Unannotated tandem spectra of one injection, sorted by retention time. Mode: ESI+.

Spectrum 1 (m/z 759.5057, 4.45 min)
184.0718(84)
219.1743(311)
368.4247(941)
369.4292(1000)
741.5272(77)
742.4797(91)
759.5131(961)

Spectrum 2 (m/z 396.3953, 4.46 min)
59.0634(1000)
88.1131(46)
379.3210(41)
379.3575(70)
396.3983(752)

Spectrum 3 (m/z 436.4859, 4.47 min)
149.0240(242)
153.0539(41)
167.0340(50)
240.2695(126)
279.1591(43)
296.1964(29)
310.2066(30)
324.2240(29)
366.2754(28)
376.2899(36)
391.2834(276)
418.3345(43)
419.3200(39)
436.4884(1000)

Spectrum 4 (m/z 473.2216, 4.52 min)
147.0208(119)
147.1177(41)
165.0309(45)
229.0028(46)
305.0324(55)
361.0965(124)
417.1586(1000)
473.2213(490)

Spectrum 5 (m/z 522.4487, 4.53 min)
88.1156(512)
89.0588(44)
102.1307(94)
132.1393(332)
158.0732(58)
184.0723(63)
239.1546(96)
356.2379(58)
435.2716(97)
445.3549(98)
487.3718(1000)
487.4187(170)
487.4436(68)
505.4514(561)

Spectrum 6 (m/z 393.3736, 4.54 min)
109.1026(158)
149.0229(1000)
150.0268(829)
151.0280(491)
167.0356(121)
168.0361(121)
169.0394(107)
280.1609(48)
281.1659(107)
393.3705(316)

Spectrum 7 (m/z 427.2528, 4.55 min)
88.1146(27)
102.1243(9)
164.9848(107)
179.0007(153)
180.9805(39)
194.9993(19)
247.0644(71)
329.1407(34)
340.1811(12)
343.1604(9)
410.3299(29)
410.3488(13)
410.4160(13)
427.2516(1000)

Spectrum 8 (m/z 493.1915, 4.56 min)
102.1292(208)
103.1321(49)
159.0819(42)
205.0403(21)
223.0516(201)
241.0630(39)
279.1134(34)
287.0211(25)
305.0326(29)
420.2530(18)
433.1550(29)
437.1156(19)
476.3026(25)
493.1893(1000)

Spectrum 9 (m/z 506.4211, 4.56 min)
88.1130(675)
241.0640(31)
321.0287(135)
377.0925(347)
433.1567(239)
489.2148(379)
506.4186(1000)

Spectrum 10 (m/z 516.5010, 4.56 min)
88.1135(713)
430.3691(67)
480.4293(141)
516.4941(1000)

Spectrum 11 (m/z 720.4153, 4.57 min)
100.1119(71)
149.0204(20)
184.0714(16)
313.1446(38)
391.2811(16)
521.1333(26)
616.1561(32)
621.2822(14)
621.3115(12)
660.1403(93)
660.1682(21)
660.2825(21)
678.1569(21)
720.4139(1000)

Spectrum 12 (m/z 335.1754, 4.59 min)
57.0750(39)
149.0256(170)
197.1381(44)
205.0931(59)
213.1602(45)
215.1438(81)
223.0478(70)
243.1710(61)
243.1825(63)
256.9610(46)
271.2088(323)
279.1144(106)
283.1542(56)
335.1785(1000)

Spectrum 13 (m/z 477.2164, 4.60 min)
213.1637(41)
215.1428(113)
223.0525(166)
243.1736(44)
271.2062(189)
279.1144(277)
305.0337(165)
335.1780(544)
361.0968(385)
417.1596(1000)
477.2166(72)

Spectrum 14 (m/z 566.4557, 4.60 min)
104.1094(30)
184.0754(23)
223.0507(17)
255.2895(12)
255.7950(20)
256.2990(18)
272.2083(10)
413.3380(11)
414.3228(16)
454.1262(33)
509.1875(19)
510.1893(110)
548.4072(10)
566.4548(1000)

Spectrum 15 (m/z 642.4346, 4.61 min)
119.0864(155)
239.2405(41)
385.2947(170)
487.3463(88)
505.3535(236)
512.1989(99)
513.1976(121)
569.2668(76)
624.3214(48)
625.3235(958)
625.4077(1000)
642.4328(542)

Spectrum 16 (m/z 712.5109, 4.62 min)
88.0791(41)
88.1141(488)
89.1166(95)
90.1247(49)
565.2407(70)
621.3115(540)
643.2985(56)
644.2902(110)
652.1484(94)
652.1826(56)
694.3301(87)
694.3640(578)
695.4210(39)
712.5134(1000)

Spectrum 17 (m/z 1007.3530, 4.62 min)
616.1771(828)
617.1785(1000)
621.3087(86)
643.2884(68)
895.2211(66)
895.2437(202)
951.2889(82)
951.3195(41)
1007.3524(650)

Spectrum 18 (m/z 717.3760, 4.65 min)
97.0776(361)
184.0732(722)
557.1773(36)
616.1769(517)
618.1867(36)
717.3770(1000)

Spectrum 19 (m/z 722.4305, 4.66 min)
102.1287(513)
509.1842(55)
565.2448(46)
621.3095(733)
722.4261(1000)

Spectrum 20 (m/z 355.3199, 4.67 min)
57.0722(77)
81.0720(126)
95.0889(73)
97.1022(110)
133.1063(43)
247.2443(175)
267.2750(284)
295.1955(128)
337.3083(1000)
337.3329(232)
338.3441(696)
355.3237(638)

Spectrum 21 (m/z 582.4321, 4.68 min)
129.0564(110)
147.0657(72)
223.0506(84)
267.2670(62)
279.1212(67)
335.1805(76)
413.3313(874)
431.3377(823)
453.1211(137)
509.1874(238)
547.4025(95)
565.2513(916)
565.4110(1000)
582.4371(304)

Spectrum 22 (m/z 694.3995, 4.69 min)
74.0988(104)
184.0749(25)
509.1697(5)
509.1894(11)
579.5364(128)
621.3102(106)
622.3308(5)
692.1810(8)
694.3995(1000)

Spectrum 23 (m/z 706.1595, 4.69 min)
86.0998(100)
184.0826(73)
509.1906(122)
618.1932(45)
621.3012(516)
621.3169(372)
643.3007(183)
644.3016(229)
645.2734(252)
645.3085(274)
646.1910(137)
646.3017(1000)
660.1503(46)

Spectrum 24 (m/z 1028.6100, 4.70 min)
509.1855(50)
565.2489(78)
621.3121(1000)
638.3391(400)
1028.6135(144)

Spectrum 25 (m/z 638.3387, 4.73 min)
215.1430(44)
223.0511(61)
271.2051(94)
279.1137(88)
335.1761(138)
453.1205(115)
509.1819(258)
565.2443(358)
621.3063(1000)
622.9437(42)
638.3328(93)

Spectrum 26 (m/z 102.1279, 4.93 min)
58.0679(26)
60.0487(592)
60.0849(344)
102.1295(1000)

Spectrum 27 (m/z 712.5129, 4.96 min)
88.1132(140)
184.0778(26)
616.1425(16)
652.1439(38)
694.3773(17)
712.5110(1000)

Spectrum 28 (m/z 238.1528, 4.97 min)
57.0682(49)
59.0537(64)
84.0843(143)
88.1130(300)
137.0343(92)
154.0629(69)
154.0980(144)
155.0827(58)
155.0977(69)
179.1500(56)
196.1100(134)
196.1473(409)
221.1577(194)
238.1531(1000)

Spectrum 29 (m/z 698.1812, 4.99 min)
514.4574(241)
515.4623(570)
521.1395(104)
594.1693(157)
638.1578(913)
638.4478(273)
639.4546(1000)
656.1675(83)
698.1784(534)

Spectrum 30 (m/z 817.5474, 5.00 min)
163.1123(47)
179.1067(90)
219.1749(232)
308.1235(17)
364.1890(44)
470.2288(98)
526.2905(87)
576.2673(43)
582.3535(52)
632.3332(110)
688.3964(354)
744.4512(211)
800.5169(186)
817.5468(1000)

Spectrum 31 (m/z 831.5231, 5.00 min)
184.0685(69)
219.1744(234)
413.2647(541)
441.2959(311)
616.1725(90)
628.5428(76)
646.4864(77)
668.3330(65)
697.5301(258)
702.3530(67)
771.4308(84)
771.4675(164)
773.5499(131)
831.5264(1000)

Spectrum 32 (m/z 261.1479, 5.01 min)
88.1145(122)
98.9763(1000)
99.9803(425)
140.0000(230)
159.0011(54)
159.0376(436)
174.1008(171)
200.0635(61)
201.0583(184)
201.0682(511)
243.1856(135)

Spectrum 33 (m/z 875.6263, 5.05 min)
256.2960(89)
413.2650(1000)
457.2817(57)
598.4841(164)
638.4368(68)
676.5631(122)
698.5172(148)
771.4562(56)
773.4913(75)
815.4745(115)
817.5295(134)
858.4757(59)
858.5378(59)
875.6257(844)

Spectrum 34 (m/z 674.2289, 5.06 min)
557.1632(43)
614.1796(886)
616.1777(1000)
674.2288(257)

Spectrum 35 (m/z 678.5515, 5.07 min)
184.0740(240)
185.0772(114)
186.0785(95)
187.0811(14)
617.1804(18)
618.1804(125)
660.5355(12)
678.5535(1000)

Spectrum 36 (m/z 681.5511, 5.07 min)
468.4722(34)
474.4697(14)
498.4845(142)
509.1891(24)
565.2417(18)
621.3135(84)
622.4730(306)
681.5507(1000)

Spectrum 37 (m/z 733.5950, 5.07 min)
184.0737(285)
675.5423(1000)
733.5924(230)

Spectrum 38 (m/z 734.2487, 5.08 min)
616.1769(1000)
674.2272(221)
676.5441(172)
734.2510(92)

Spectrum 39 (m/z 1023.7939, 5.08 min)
184.0746(93)
514.4594(44)
638.4447(90)
638.4681(51)
675.5412(483)
676.5466(45)
697.5258(1000)
1005.6326(54)
1023.7949(282)

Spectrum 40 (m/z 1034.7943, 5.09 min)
514.4552(47)
616.1776(102)
638.4439(123)
644.2976(55)
697.5242(1000)
1034.7894(746)

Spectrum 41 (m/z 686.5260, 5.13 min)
184.0728(188)
391.2904(34)
514.4633(132)
545.4509(177)
618.1850(120)
626.3005(36)
638.4265(54)
638.4543(50)
640.1737(63)
645.2979(295)
651.5118(36)
669.4153(88)
675.5378(256)
686.5158(1000)

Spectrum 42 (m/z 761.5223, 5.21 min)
184.0731(180)
185.0762(54)
702.5613(126)
703.5635(1000)
723.5359(54)

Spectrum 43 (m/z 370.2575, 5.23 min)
86.0971(22)
88.1149(37)
118.9210(22)
136.9317(44)
162.9476(233)
180.9538(25)
222.0210(45)
227.1331(25)
262.2518(117)
294.2032(24)
335.3264(26)
353.3426(66)
361.2507(230)
370.2566(1000)

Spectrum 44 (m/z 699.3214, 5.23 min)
184.0737(45)
522.1323(136)
595.1772(187)
638.1538(49)
639.1589(1000)
640.4619(76)
657.1528(75)

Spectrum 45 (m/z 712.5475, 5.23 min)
184.0734(313)
540.4734(192)
664.4711(305)
701.5581(1000)
702.5678(48)
712.5417(245)

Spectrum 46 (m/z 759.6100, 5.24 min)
184.0736(236)
701.5581(1000)
759.6103(212)

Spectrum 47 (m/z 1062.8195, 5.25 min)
184.0726(116)
664.4676(109)
701.5565(1000)
723.5427(728)
724.5506(45)
1062.8197(675)

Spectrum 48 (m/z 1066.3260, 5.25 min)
540.4718(48)
648.4827(30)
664.4463(25)
664.4728(102)
665.4644(64)
707.5608(197)
708.5681(76)
723.5380(536)
724.5432(305)
1062.9370(25)
1066.3263(1000)

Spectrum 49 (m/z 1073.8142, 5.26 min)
664.4683(139)
723.5392(1000)
724.5398(41)
1073.8167(744)

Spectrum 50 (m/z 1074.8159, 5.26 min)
540.4724(46)
664.4700(107)
665.4672(75)
723.5374(712)
724.5397(591)
725.5481(152)
1074.8179(1000)

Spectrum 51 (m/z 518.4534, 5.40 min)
88.1133(346)
100.1146(51)
135.0861(30)
149.0274(31)
419.3390(35)
431.3493(160)
501.3181(77)
518.4553(1000)

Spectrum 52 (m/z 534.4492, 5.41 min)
88.0779(60)
88.1136(1000)
534.4492(327)

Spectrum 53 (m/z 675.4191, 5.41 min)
184.0730(302)
555.1500(18)
558.1599(21)
614.1758(32)
615.1836(429)
616.1751(180)
617.1783(329)
617.2178(26)
657.5289(29)
675.4200(1000)

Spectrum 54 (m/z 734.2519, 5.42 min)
616.1744(1000)
674.2250(185)
734.2497(120)

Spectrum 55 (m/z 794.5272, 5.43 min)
184.0725(20)
529.4836(29)
599.5045(35)
611.4529(44)
652.4547(28)
653.4651(53)
653.4908(35)
699.2650(25)
711.5373(24)
712.5408(235)
714.5829(16)
735.4581(128)
777.5321(18)
794.5328(1000)

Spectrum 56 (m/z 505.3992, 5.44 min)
59.0631(1000)
149.0258(41)
422.2030(43)
505.4009(700)

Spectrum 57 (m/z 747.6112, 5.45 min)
184.0733(399)
689.5583(1000)
747.6044(725)

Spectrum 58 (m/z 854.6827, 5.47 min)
149.0234(127)
167.0337(49)
279.1581(72)
391.2864(1000)
408.3102(57)
429.3745(269)
447.3459(51)
767.4614(74)
854.6810(162)

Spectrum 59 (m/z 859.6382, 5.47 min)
413.2670(1000)
469.3647(160)
859.6365(581)

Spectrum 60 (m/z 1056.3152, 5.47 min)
413.2679(169)
616.1837(414)
711.5424(1000)
752.5364(685)
1012.4854(795)
1056.3240(812)

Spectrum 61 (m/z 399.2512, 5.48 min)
88.1144(42)
101.0962(32)
102.1278(16)
199.0750(183)
256.9635(25)
296.2912(27)
299.1641(379)
301.1443(18)
312.2045(37)
338.9573(77)
338.9755(63)
381.2935(31)
381.3287(41)
399.2546(1000)

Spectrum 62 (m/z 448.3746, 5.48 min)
71.0867(72)
85.1026(77)
141.1673(89)
142.1662(64)
149.0234(236)
150.0266(97)
165.0911(92)
191.1021(42)
289.1791(46)
290.1833(134)
430.3762(1000)

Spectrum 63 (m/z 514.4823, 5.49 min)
88.1137(786)
413.2772(55)
415.1932(55)
479.4445(74)
497.4215(45)
514.4805(1000)

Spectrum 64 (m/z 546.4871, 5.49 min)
83.0863(76)
100.1142(1000)
487.4828(139)
511.3157(54)
528.4321(69)
528.4905(55)

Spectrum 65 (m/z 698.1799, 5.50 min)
521.1418(118)
594.1689(159)
638.1577(1000)
656.1664(89)
698.1785(555)

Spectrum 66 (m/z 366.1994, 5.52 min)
88.1127(370)
201.0475(83)
279.0935(1000)
279.1207(41)
282.1790(74)
349.2859(45)
349.3020(82)
366.1993(170)

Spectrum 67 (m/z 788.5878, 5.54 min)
184.0740(142)
599.5041(216)
603.5262(135)
730.5384(1000)

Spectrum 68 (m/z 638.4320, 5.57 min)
88.1137(264)
335.1786(21)
453.1254(26)
509.1819(97)
565.2456(63)
621.3075(458)
638.4304(1000)

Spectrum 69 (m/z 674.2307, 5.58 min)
614.1810(1000)
616.1754(840)
638.1641(44)
674.2327(187)

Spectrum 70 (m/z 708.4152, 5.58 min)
88.1131(133)
184.0733(44)
567.4757(66)
617.1894(7)
648.1497(9)
691.4899(7)
708.4151(1000)

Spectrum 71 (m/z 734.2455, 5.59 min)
554.5138(52)
572.5243(99)
616.1737(1000)
638.1566(123)
674.2292(195)
734.2509(97)

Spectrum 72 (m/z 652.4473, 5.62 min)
102.1280(326)
261.1140(92)
551.3170(100)
634.1594(36)
635.3441(69)
635.3602(339)
652.4409(1000)

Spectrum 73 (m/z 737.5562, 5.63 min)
184.0745(11)
554.4886(146)
678.4815(228)
737.5522(1000)

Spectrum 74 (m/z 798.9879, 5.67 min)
149.0248(120)
167.0313(47)
184.0713(265)
279.1626(61)
327.2793(49)
327.2946(82)
391.2705(305)
391.2905(414)
408.4753(111)
613.5191(1000)
616.1815(90)
713.5626(49)

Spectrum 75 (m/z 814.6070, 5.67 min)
184.0733(118)
631.4695(70)
755.4609(81)
756.5530(1000)

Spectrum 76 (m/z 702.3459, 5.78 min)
184.0705(1000)

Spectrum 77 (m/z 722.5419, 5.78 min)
184.0731(26)
185.0750(7)
264.2677(7)
280.2655(13)
433.2586(7)
462.7885(13)
502.4998(65)
503.4989(6)
520.5096(72)
656.4504(7)
682.4443(20)
693.0122(60)
693.5077(8)
722.5471(1000)

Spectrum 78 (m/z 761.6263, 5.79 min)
184.0728(232)
703.5722(1000)
761.6240(198)

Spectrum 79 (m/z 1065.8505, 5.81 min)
184.0726(130)
666.4868(108)
703.5738(1000)
725.5544(675)
1065.8452(365)

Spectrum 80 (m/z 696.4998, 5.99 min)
119.0873(17)
203.1769(16)
251.2336(14)
269.2368(11)
336.2308(176)
361.2786(261)
410.2658(16)
484.2836(25)
555.4780(102)
678.4715(13)
679.4573(27)
696.4901(1000)

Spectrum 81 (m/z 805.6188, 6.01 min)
184.0735(220)
413.2594(10)
414.2696(23)
415.2762(11)
622.4775(10)
651.5255(9)
746.4840(18)
805.6170(1000)

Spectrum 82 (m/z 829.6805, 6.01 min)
184.0752(48)
624.5082(78)
645.4813(119)
646.4865(752)
769.4740(90)
770.4786(1000)
806.5617(54)

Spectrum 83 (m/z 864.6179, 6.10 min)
184.0732(94)
522.5239(262)
540.5344(600)
679.5629(238)
806.5677(1000)
864.6294(907)

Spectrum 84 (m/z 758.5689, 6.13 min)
86.0976(15)
124.9997(34)
184.0718(275)
184.8578(27)
184.9641(15)
185.0641(23)
185.1672(19)
496.3369(27)
756.1454(65)
758.5612(1000)

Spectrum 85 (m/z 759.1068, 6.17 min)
125.0005(78)
184.0728(1000)

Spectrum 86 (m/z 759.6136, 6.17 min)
86.0984(47)
125.0002(112)
184.0725(1000)
184.8563(44)
184.9620(62)
185.0748(397)
497.3426(46)
757.1484(183)

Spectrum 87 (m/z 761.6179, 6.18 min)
184.0736(1000)
185.0767(533)
186.0782(428)
187.0807(64)
759.1463(50)

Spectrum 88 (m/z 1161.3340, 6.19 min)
184.0730(149)
722.4912(56)
758.5665(829)
759.5756(319)
760.5696(90)
780.5485(504)
781.5504(455)
782.5652(1000)
783.5667(127)
784.5710(47)
804.5491(276)
805.5484(268)
806.5587(150)
1161.3344(658)

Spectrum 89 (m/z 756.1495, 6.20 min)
184.0741(1000)
185.0758(130)

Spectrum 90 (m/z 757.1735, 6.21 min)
184.0733(1000)
184.1010(56)
185.0741(215)
186.0783(68)
186.0835(56)
603.5328(61)
616.5301(82)

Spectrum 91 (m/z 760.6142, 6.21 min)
125.0006(67)
184.0732(1000)
185.0761(581)
186.0779(333)
758.1467(103)

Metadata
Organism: Homo sapiens
Study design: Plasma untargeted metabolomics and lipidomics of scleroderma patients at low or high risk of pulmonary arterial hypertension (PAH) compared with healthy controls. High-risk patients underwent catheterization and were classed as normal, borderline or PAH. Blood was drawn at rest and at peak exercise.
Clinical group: scleroderma, high risk, normal pulmonary pressures
Material: plasma
Method: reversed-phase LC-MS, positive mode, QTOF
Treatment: rest
Project: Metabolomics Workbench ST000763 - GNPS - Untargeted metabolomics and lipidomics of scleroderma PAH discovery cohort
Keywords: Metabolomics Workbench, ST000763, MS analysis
